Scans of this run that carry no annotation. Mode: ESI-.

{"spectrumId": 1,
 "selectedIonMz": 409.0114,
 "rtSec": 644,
 "peakList": [[389.256,100],[390.258,74]]}

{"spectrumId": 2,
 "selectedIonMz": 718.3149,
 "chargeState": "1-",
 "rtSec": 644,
 "peakList": [[312.292,100],[313.295,19]]}

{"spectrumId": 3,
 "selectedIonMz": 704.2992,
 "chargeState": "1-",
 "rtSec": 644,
 "peakList": [[642.573,100],[643.576,31],[312.290,25],[126.905,17],[641.572,17],[644.576,12],[313.301,8],[624.490,8],[296.934,7],[387.277,6],[254.250,5]]}

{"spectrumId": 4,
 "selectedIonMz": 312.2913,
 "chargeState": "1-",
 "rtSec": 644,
 "peakList": [[312.294,100],[264.269,37],[266.284,28],[274.877,24],[265.274,20],[295.086,14]]}

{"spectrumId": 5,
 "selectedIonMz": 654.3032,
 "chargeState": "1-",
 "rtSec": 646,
 "peakList": [[162.983,100],[118.993,60],[312.292,39],[112.986,29],[313.294,12],[534.301,5],[163.987,2],[135.007,2]]}

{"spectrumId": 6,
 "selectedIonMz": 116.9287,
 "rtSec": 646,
 "peakList": [[116.929,100],[100.926,28]]}

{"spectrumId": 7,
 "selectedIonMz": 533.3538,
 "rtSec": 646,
 "peakList": [[473.385,100],[474.389,37],[475.387,13],[533.354,8]]}

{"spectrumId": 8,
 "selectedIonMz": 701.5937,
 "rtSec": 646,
 "peakList": [[641.573,100],[642.576,52],[643.579,18],[312.292,9],[623.490,9],[642.279,4],[126.906,4],[228.203,3],[642.531,3],[643.099,3]]}

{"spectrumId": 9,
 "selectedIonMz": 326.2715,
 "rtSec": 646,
 "peakList": [[282.279,100]]}

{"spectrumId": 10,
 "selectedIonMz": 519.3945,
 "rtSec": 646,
 "peakList": [[473.385,100],[474.386,59],[459.332,20],[475.388,11]]}

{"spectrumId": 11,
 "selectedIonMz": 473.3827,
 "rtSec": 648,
 "peakList": [[473.385,100],[457.354,13],[219.089,6],[387.272,5],[388.283,4]]}

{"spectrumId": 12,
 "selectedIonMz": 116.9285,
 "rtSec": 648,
 "peakList": [[116.929,100],[100.925,43]]}

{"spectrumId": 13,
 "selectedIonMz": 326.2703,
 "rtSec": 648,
 "peakList": [[326.315,100]]}

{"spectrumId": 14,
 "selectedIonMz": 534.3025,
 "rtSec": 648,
 "peakList": [[473.386,100],[474.388,36],[475.385,11],[126.905,4],[473.356,3]]}

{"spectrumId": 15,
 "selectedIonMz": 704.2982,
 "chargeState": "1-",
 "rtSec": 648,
 "peakList": [[642.574,100],[312.292,43],[643.576,30],[641.569,22],[644.570,9],[313.294,6],[126.905,6]]}

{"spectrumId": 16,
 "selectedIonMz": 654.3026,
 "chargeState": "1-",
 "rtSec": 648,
 "peakList": [[162.983,100],[118.993,50],[312.291,48],[313.297,7],[112.985,6],[534.307,4],[163.985,2],[135.008,2]]}

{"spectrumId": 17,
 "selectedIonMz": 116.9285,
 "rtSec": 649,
 "peakList": [[116.929,100],[100.926,31]]}

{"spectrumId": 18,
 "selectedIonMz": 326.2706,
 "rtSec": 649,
 "peakList": [[324.738,100]]}

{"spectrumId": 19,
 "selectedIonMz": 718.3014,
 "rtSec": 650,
 "peakList": [[312.291,100],[313.295,16],[314.299,5]]}

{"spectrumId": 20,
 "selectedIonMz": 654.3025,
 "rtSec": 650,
 "peakList": [[162.983,100],[118.993,51],[312.291,45],[313.294,11],[112.987,9],[280.984,4],[126.904,4],[352.283,4],[221.005,3],[163.988,2]]}

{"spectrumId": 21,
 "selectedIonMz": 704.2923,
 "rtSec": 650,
 "peakList": [[642.575,100],[643.573,52],[312.289,42],[313.291,14],[641.565,12],[644.580,11],[126.905,9],[643.618,8],[643.525,8]]}

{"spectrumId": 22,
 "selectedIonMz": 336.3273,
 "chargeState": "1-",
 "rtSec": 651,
 "peakList": [[336.326,100]]}

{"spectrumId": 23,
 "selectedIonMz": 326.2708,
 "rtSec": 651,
 "peakList": [[269.113,100]]}

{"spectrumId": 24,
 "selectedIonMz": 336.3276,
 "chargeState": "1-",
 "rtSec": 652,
 "peakList": [[336.328,100],[336.353,4]]}

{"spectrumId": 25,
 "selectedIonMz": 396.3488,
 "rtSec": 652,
 "peakList": [[336.328,100]]}

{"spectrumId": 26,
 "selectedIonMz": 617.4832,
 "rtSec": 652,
 "peakList": [[363.185,100],[601.452,76],[531.374,73],[617.482,42],[532.377,32],[602.452,29],[603.448,13],[364.186,12],[116.929,11],[533.382,11],[556.609,9]]}

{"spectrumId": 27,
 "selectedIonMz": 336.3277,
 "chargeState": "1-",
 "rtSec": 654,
 "peakList": [[336.328,100],[280.133,3]]}

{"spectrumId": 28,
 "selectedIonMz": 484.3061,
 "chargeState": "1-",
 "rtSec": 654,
 "peakList": [[312.290,100]]}

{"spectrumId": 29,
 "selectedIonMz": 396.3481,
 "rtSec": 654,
 "peakList": [[336.327,100]]}

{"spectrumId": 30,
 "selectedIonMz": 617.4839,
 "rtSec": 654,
 "peakList": [[531.373,100],[601.450,70],[363.184,59],[617.481,35],[532.370,33],[364.186,29],[602.453,26],[533.370,14],[365.180,9],[531.343,7],[603.458,6],[254.223,6]]}

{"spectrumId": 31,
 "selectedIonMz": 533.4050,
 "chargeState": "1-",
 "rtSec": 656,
 "peakList": [[473.385,100],[474.387,41],[475.387,10],[126.904,2],[457.357,2]]}

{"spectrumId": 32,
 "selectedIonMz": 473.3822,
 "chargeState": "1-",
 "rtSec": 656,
 "peakList": [[473.385,100],[219.088,20],[126.906,15],[387.274,11],[457.352,9]]}

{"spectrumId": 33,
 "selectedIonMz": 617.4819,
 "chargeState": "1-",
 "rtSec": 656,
 "peakList": [[601.452,100],[363.185,90],[531.371,55],[602.455,52],[532.377,39],[617.484,33],[364.184,27],[533.372,9],[601.479,9],[365.179,9],[603.464,6]]}

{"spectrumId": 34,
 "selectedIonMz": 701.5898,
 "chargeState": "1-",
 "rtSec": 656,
 "peakList": [[641.572,100],[642.576,40],[643.577,10],[312.289,10],[126.904,6],[313.293,3],[643.537,2]]}

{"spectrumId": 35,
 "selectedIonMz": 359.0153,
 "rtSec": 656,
 "peakList": [[299.044,100],[357.324,92]]}

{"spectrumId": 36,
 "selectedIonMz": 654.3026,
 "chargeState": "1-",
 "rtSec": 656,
 "peakList": [[312.290,100],[484.305,34],[189.018,23],[313.295,17],[145.028,15],[485.310,12],[171.008,6],[115.019,5],[162.982,5],[112.986,3],[118.993,3]]}

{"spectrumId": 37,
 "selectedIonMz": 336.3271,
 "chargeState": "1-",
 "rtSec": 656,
 "peakList": [[336.326,100]]}

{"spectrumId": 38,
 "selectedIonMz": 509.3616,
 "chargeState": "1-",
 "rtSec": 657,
 "peakList": [[435.270,100]]}

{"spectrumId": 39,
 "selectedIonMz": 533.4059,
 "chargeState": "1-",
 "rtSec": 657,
 "peakList": [[473.384,100],[474.388,37],[475.386,5],[219.088,2],[457.355,2]]}

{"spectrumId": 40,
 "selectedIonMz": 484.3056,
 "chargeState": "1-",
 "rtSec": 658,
 "peakList": [[312.289,100],[171.012,96],[433.268,82]]}

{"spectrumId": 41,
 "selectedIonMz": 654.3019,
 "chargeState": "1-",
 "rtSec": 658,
 "peakList": [[312.290,100],[484.305,48],[189.019,25],[313.294,25],[145.028,12],[485.308,12],[171.006,10],[162.983,7],[115.017,4],[118.994,4],[105.015,3],[190.020,3],[356.313,3],[168.989,3],[314.297,2],[340.999,2]]}

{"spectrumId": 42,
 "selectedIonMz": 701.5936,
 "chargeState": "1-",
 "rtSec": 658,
 "peakList": [[641.572,100],[642.576,48],[643.576,14],[312.290,12],[126.906,4]]}

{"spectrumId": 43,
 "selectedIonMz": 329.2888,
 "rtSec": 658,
 "peakList": [[329.288,100],[311.276,7],[313.257,6],[236.106,3],[283.263,3],[282.282,2],[295.243,2],[315.184,2]]}

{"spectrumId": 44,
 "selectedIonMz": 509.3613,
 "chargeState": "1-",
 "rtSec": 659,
 "peakList": [[126.904,100],[363.183,80],[445.332,74],[433.263,59]]}

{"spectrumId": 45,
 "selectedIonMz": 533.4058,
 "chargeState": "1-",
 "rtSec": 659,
 "peakList": [[473.385,100],[474.388,35],[475.387,7]]}

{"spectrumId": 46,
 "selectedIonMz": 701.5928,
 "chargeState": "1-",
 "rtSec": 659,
 "peakList": [[641.573,100],[642.575,56],[643.576,11],[312.291,4],[313.296,3],[478.282,2]]}

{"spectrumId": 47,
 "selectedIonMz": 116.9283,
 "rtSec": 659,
 "peakList": [[116.928,100],[100.927,61]]}

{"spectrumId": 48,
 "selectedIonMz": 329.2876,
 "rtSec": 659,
 "peakList": [[329.288,100],[313.257,7],[221.153,4],[311.277,4],[314.261,3],[236.107,2],[313.183,2]]}

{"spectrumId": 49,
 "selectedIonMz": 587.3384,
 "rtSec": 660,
 "peakList": [[533.351,100],[534.352,28],[255.233,24],[112.985,21],[535.340,14],[425.121,12]]}

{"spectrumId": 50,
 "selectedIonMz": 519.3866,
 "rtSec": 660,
 "peakList": [[473.384,100],[474.386,32],[475.385,14],[387.275,12],[219.088,8],[329.286,6]]}

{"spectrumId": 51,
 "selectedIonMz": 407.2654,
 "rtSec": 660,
 "peakList": [[389.254,100],[390.256,25]]}

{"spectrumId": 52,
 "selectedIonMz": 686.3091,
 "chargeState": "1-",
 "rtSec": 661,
 "peakList": [[641.574,100],[642.573,53],[296.262,40],[126.906,25],[312.292,25],[313.294,12],[279.252,12],[616.954,11],[624.498,9]]}

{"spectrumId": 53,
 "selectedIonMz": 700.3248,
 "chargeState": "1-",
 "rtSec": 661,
 "peakList": [[641.574,100],[642.576,43],[312.293,12],[456.267,4],[313.292,4],[476.277,3],[264.990,3],[643.586,3],[305.005,3],[457.271,3],[609.763,3]]}

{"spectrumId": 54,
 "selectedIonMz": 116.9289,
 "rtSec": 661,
 "peakList": [[116.929,100],[100.926,34]]}

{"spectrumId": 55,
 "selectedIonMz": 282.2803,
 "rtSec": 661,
 "peakList": [[282.278,100],[281.247,49]]}

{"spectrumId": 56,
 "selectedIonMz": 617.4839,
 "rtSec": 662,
 "peakList": [[601.452,100],[363.186,79],[531.372,79],[532.376,40],[364.185,40],[617.478,34],[602.452,30],[603.449,21],[533.379,10],[255.239,8],[365.182,7]]}

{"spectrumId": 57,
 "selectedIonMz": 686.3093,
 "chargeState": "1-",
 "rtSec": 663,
 "peakList": [[641.572,100],[642.578,21],[312.292,14],[296.259,12],[296.250,12],[516.285,11],[456.272,8],[253.217,7],[313.292,7],[314.297,7]]}

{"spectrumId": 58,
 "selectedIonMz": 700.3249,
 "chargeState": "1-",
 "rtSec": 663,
 "peakList": [[641.573,100],[312.290,29],[642.574,20],[313.296,9],[476.275,6],[126.906,6],[496.281,4],[456.261,4],[516.288,3],[517.286,3],[305.004,3],[641.512,3],[314.299,2],[476.690,2],[516.318,2]]}

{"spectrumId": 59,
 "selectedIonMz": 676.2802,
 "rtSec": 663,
 "peakList": [[126.904,100],[271.230,37]]}

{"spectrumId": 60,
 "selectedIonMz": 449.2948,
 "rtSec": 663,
 "peakList": [[363.186,100],[433.263,69],[364.185,33],[434.264,13],[435.268,8]]}

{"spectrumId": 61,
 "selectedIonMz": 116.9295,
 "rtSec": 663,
 "peakList": [[116.928,100],[100.926,40],[102.922,6]]}

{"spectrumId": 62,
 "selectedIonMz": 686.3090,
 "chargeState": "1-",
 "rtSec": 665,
 "peakList": [[641.572,100],[312.291,42],[642.574,39],[476.278,16],[313.296,15]]}

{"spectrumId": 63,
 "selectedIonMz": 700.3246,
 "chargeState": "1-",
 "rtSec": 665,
 "peakList": [[641.574,100],[312.291,77],[642.577,22],[516.290,13],[476.278,13],[313.293,10],[496.282,7],[456.268,6],[477.281,4],[126.905,4],[305.002,4],[264.993,4],[540.263,3],[642.815,3]]}

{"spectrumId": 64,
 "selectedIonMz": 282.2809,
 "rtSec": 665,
 "peakList": [[282.279,100]]}

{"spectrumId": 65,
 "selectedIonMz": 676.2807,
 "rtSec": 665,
 "peakList": [[126.906,100],[352.916,34],[199.129,33],[284.302,31]]}

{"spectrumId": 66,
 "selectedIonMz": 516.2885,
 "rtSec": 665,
 "peakList": [[473.379,100]]}

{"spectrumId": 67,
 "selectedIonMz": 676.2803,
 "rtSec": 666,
 "peakList": [[126.905,100],[284.282,100],[617.485,95],[283.284,93],[283.287,93],[363.187,91]]}

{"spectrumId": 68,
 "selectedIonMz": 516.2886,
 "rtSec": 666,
 "peakList": [[456.267,100],[473.390,87],[436.268,60]]}

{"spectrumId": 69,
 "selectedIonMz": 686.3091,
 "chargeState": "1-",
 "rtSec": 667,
 "peakList": [[641.574,100],[642.577,35],[312.293,34],[476.277,11],[497.289,10],[191.947,10],[134.894,9],[313.296,9]]}

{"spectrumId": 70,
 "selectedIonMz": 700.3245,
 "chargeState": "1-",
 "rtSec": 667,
 "peakList": [[641.574,100],[312.291,85],[642.577,29],[313.296,17],[456.270,13],[496.283,11],[476.276,11],[516.286,8],[517.295,7],[436.264,6],[328.283,5],[305.003,5],[449.264,4],[524.785,4],[516.271,4],[264.993,4],[265.986,4],[497.280,4]]}

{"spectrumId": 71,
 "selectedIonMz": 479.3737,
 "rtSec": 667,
 "peakList": [[167.001,100]]}

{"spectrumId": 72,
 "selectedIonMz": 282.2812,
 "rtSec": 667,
 "peakList": [[281.249,100],[282.286,58]]}

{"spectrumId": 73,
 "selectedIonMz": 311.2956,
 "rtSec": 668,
 "peakList": [[311.298,100],[126.906,36]]}

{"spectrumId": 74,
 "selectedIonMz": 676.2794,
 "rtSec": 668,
 "peakList": [[126.904,100],[303.993,72],[284.269,69]]}

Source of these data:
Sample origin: Asparagopsis taxiformis
Acquired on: Bruker timsTOF
Study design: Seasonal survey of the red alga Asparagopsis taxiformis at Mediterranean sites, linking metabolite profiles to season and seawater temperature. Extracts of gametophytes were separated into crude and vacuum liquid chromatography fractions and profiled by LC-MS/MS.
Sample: material: gametophyte thalli; time: Summer; extract: crude extract; sampling year: 2022; temp: 30
Title: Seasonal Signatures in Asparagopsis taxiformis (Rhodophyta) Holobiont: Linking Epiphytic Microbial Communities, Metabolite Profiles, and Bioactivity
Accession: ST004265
